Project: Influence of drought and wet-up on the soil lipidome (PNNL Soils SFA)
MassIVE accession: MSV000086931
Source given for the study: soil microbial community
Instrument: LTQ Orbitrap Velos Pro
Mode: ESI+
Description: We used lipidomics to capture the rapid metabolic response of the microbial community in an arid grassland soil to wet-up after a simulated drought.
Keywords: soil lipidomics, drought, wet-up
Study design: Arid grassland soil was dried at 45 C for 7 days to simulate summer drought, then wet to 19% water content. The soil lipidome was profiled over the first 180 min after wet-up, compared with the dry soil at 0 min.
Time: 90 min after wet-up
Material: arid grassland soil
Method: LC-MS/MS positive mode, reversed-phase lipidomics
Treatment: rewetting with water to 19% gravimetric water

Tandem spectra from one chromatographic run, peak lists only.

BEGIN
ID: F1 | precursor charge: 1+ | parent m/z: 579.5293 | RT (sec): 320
mass | rel_int
:--- | :---
561.329 | 100
562.326 | 25
511.314 | 21
543.370 | 17
291.235 | 14
290.223 | 12
544.360 | 9
521.354 | 8
519.438 | 6
495.380 | 6
523.271 | 6
477.396 | 6
493.434 | 6
547.419 | 4
551.384 | 4
533.379 | 4
535.294 | 4
END

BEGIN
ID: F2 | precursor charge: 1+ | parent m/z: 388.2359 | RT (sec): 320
mass | rel_int
:--- | :---
219.959 | 100
328.181 | 42
159.962 | 14
370.208 | 6
END

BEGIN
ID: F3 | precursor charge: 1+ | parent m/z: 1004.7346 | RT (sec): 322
mass | rel_int
:--- | :---
986.628 | 100
987.713 | 45
972.583 | 44
891.566 | 28
290.195 | 22
973.614 | 18
976.792 | 17
892.582 | 11
944.670 | 10
977.693 | 7
968.603 | 7
969.663 | 6
959.967 | 6
818.409 | 6
663.497 | 5
705.502 | 5
661.440 | 5
881.526 | 5
859.529 | 4
744.561 | 4
END

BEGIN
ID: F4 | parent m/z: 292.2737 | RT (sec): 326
mass | rel_int
:--- | :---
243.224 | 100
273.238 | 32
122.041 | 20
244.279 | 15
123.053 | 6
END

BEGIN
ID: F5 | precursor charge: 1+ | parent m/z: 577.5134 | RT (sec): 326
mass | rel_int
:--- | :---
290.268 | 100
542.253 | 47
288.252 | 31
309.184 | 5
289.257 | 4
END

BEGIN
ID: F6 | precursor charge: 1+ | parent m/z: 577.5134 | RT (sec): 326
mass | rel_int
:--- | :---
290.217 | 100
559.248 | 12
288.187 | 12
560.274 | 6
END

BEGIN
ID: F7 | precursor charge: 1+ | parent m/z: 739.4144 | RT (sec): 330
mass | rel_int
:--- | :---
711.407 | 100
640.379 | 69
721.436 | 46
694.456 | 40
493.295 | 39
592.386 | 27
547.342 | 14
465.286 | 10
394.220 | 9
671.385 | 7
720.707 | 7
595.359 | 6
620.389 | 6
703.514 | 4
END

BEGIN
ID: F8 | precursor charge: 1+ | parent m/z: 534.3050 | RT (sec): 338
mass | rel_int
:--- | :---
517.293 | 100
421.268 | 79
516.379 | 65
369.140 | 26
290.232 | 24
506.349 | 21
189.020 | 14
207.025 | 13
499.335 | 10
498.237 | 9
515.604 | 8
163.077 | 8
229.117 | 8
466.354 | 7
171.126 | 7
478.295 | 6
247.055 | 5
END

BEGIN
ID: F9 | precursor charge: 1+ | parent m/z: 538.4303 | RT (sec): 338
mass | rel_int
:--- | :---
344.275 | 100
388.312 | 95
432.341 | 75
520.386 | 61
300.249 | 44
476.403 | 31
521.315 | 12
256.194 | 9
389.315 | 7
433.302 | 6
345.286 | 6
503.365 | 5
519.505 | 4
477.433 | 4
END

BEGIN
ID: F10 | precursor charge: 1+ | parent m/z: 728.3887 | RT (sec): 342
mass | rel_int
:--- | :---
439.342 | 100
657.372 | 92
710.488 | 81
629.335 | 79
700.449 | 63
558.282 | 53
536.382 | 51
346.153 | 49
601.315 | 41
488.253 | 38
465.341 | 35
683.468 | 32
340.263 | 28
459.234 | 26
411.372 | 26
389.121 | 21
709.765 | 21
615.308 | 17
383.274 | 16
530.310 | 16
417.176 | 14
584.415 | 13
711.445 | 11
516.324 | 11
366.250 | 10
318.107 | 10
241.151 | 9
219.003 | 7
END

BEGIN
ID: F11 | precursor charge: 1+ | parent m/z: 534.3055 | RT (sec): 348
mass | rel_int
:--- | :---
517.310 | 100
516.384 | 74
369.136 | 31
421.278 | 28
189.066 | 18
290.247 | 18
207.089 | 15
515.423 | 12
163.011 | 10
506.428 | 8
229.046 | 7
499.292 | 7
498.401 | 7
171.105 | 7
466.307 | 6
478.328 | 6
334.206 | 4
247.071 | 4
END

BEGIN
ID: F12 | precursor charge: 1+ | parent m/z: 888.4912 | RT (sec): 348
mass | rel_int
:--- | :---
247.144 | 100
395.215 | 79
248.147 | 69
394.212 | 55
219.149 | 54
120.080 | 53
449.262 | 39
396.218 | 36
350.194 | 36
295.144 | 36
296.147 | 33
220.152 | 32
349.190 | 30
450.265 | 25
597.334 | 22
448.258 | 21
497.262 | 20
301.191 | 18
494.283 | 18
498.265 | 17
596.331 | 16
347.215 | 16
346.212 | 16
543.286 | 15
121.084 | 15
542.284 | 15
302.194 | 15
249.150 | 14
END

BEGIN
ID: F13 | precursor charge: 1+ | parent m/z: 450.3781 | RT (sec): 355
mass | rel_int
:--- | :---
432.368 | 100
433.272 | 71
300.270 | 49
256.224 | 45
344.345 | 36
388.353 | 28
365.185 | 12
305.166 | 9
394.236 | 8
415.280 | 7
389.286 | 6
414.262 | 6
431.716 | 6
END

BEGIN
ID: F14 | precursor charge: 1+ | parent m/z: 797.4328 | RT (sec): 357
mass | rel_int
:--- | :---
779.489 | 100
630.383 | 39
753.506 | 23
535.359 | 20
686.469 | 9
780.516 | 8
646.375 | 7
536.333 | 6
665.369 | 6
751.495 | 6
518.316 | 5
600.357 | 5
769.524 | 4
274.201 | 4
761.537 | 4
553.349 | 4
END

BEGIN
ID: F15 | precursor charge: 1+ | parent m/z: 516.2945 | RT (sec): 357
mass | rel_int
:--- | :---
499.260 | 100
498.285 | 90
290.218 | 20
480.282 | 12
481.324 | 8
448.238 | 7
274.251 | 5
499.889 | 5
END

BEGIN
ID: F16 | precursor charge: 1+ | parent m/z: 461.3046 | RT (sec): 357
mass | rel_int
:--- | :---
443.273 | 100
377.220 | 61
405.239 | 25
419.260 | 21
433.273 | 20
393.225 | 16
359.203 | 10
425.303 | 10
391.213 | 10
327.181 | 7
335.224 | 7
307.196 | 7
351.186 | 6
325.191 | 6
415.260 | 6
341.216 | 6
379.224 | 5
339.189 | 5
END

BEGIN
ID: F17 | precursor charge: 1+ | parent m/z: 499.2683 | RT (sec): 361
mass | rel_int
:--- | :---
481.264 | 100
335.143 | 70
133.043 | 14
147.032 | 10
299.143 | 10
463.303 | 8
317.170 | 8
153.015 | 7
431.237 | 7
171.016 | 5
END

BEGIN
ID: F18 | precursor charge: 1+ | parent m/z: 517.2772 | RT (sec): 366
mass | rel_int
:--- | :---
499.276 | 100
500.367 | 35
461.399 | 25
353.233 | 19
449.350 | 18
481.277 | 13
377.264 | 6
431.263 | 4
473.218 | 4
END

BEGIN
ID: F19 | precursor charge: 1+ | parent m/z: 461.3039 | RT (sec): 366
mass | rel_int
:--- | :---
443.279 | 100
351.154 | 90
405.240 | 34
377.228 | 30
419.241 | 30
433.295 | 18
425.312 | 13
335.196 | 12
339.151 | 12
391.185 | 11
353.176 | 10
393.204 | 10
365.205 | 7
337.130 | 7
359.210 | 7
307.213 | 6
379.205 | 5
363.240 | 5
375.216 | 5
325.152 | 5
283.061 | 4
327.167 | 4
415.299 | 4
END

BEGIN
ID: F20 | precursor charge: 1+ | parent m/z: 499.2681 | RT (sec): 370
mass | rel_int
:--- | :---
481.260 | 100
335.154 | 96
147.024 | 13
299.142 | 13
317.141 | 13
153.027 | 12
171.032 | 7
END

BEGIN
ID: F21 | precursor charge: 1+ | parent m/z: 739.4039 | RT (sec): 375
mass | rel_int
:--- | :---
683.375 | 100
671.433 | 76
721.502 | 58
361.222 | 29
599.366 | 16
720.756 | 15
637.318 | 10
703.518 | 8
655.494 | 7
664.645 | 6
670.596 | 6
305.100 | 5
665.551 | 4
615.306 | 4
END

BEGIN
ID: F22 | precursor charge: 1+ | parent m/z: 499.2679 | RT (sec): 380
mass | rel_int
:--- | :---
481.263 | 100
335.151 | 95
147.036 | 21
317.147 | 19
153.036 | 19
299.125 | 16
171.022 | 11
END

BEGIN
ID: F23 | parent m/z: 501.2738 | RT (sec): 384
mass | rel_int
:--- | :---
483.263 | 100
337.140 | 29
336.161 | 20
465.262 | 16
147.038 | 9
335.161 | 8
153.011 | 7
319.143 | 7
154.021 | 6
318.185 | 6
148.076 | 6
455.290 | 6
301.113 | 5
483.900 | 4
END

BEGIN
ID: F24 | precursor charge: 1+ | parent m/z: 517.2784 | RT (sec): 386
mass | rel_int
:--- | :---
461.252 | 100
499.317 | 86
449.213 | 48
377.201 | 25
481.328 | 17
393.136 | 13
500.307 | 7
429.277 | 7
463.352 | 6
447.229 | 6
381.224 | 5
305.192 | 4
END

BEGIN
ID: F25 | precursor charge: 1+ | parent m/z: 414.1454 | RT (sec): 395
mass | rel_int
:--- | :---
395.207 | 100
396.210 | 92
358.083 | 47
357.081 | 21
289.139 | 16
290.172 | 15
397.233 | 15
346.229 | 14
329.224 | 10
345.217 | 9
386.259 | 8
344.189 | 8
368.226 | 7
369.192 | 7
359.104 | 6
377.300 | 6
327.119 | 6
343.203 | 6
370.254 | 5
339.157 | 5
371.291 | 5
340.220 | 4
330.111 | 4
END

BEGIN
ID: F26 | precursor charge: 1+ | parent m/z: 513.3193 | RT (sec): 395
mass | rel_int
:--- | :---
513.313 | 100
147.080 | 92
251.091 | 89
477.299 | 73
495.310 | 73
277.142 | 42
359.183 | 38
135.116 | 37
305.137 | 37
393.241 | 35
411.251 | 34
459.288 | 29
289.142 | 28
355.190 | 27
287.127 | 26
113.060 | 26
343.190 | 26
239.091 | 26
409.236 | 25
427.247 | 25
293.138 | 25
421.235 | 25
133.101 | 24
121.101 | 22
109.101 | 21
221.081 | 20
307.150 | 20
341.174 | 20
END

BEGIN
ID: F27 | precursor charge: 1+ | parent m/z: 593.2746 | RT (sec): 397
mass | rel_int
:--- | :---
575.383 | 100
525.288 | 20
574.381 | 20
533.351 | 14
557.419 | 12
576.368 | 9
457.262 | 9
537.352 | 7
465.390 | 6
455.219 | 6
509.267 | 6
469.196 | 6
507.401 | 5
534.429 | 5
549.388 | 5
505.321 | 5
523.340 | 4
491.391 | 4
401.301 | 4
END

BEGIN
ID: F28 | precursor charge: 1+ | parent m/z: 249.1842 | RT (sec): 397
mass | rel_int
:--- | :---
231.210 | 100
187.221 | 14
193.121 | 10
205.237 | 9
203.177 | 5
221.157 | 5
147.058 | 5
165.193 | 5
208.109 | 4
179.120 | 4
123.111 | 4
END

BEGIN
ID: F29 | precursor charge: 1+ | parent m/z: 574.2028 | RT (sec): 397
mass | rel_int
:--- | :---
555.407 | 100
556.380 | 89
515.353 | 80
516.375 | 57
546.223 | 17
557.383 | 16
538.445 | 13
537.395 | 12
529.383 | 12
505.310 | 10
539.323 | 9
517.296 | 9
506.338 | 8
565.186 | 8
290.324 | 8
501.345 | 7
489.290 | 7
518.281 | 7
369.218 | 7
291.222 | 7
447.302 | 6
514.418 | 6
311.178 | 6
485.362 | 5
511.438 | 5
274.273 | 5
542.416 | 5
502.357 | 5
END

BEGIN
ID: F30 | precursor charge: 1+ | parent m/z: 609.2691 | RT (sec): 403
mass | rel_int
:--- | :---
591.368 | 100
590.386 | 28
541.291 | 18
573.404 | 12
592.347 | 12
550.284 | 9
565.409 | 7
553.259 | 7
551.337 | 6
549.364 | 5
525.292 | 5
540.347 | 5
507.232 | 4
496.296 | 4
600.123 | 4
533.251 | 4
523.282 | 4
537.290 | 4
539.317 | 4
581.371 | 4
END
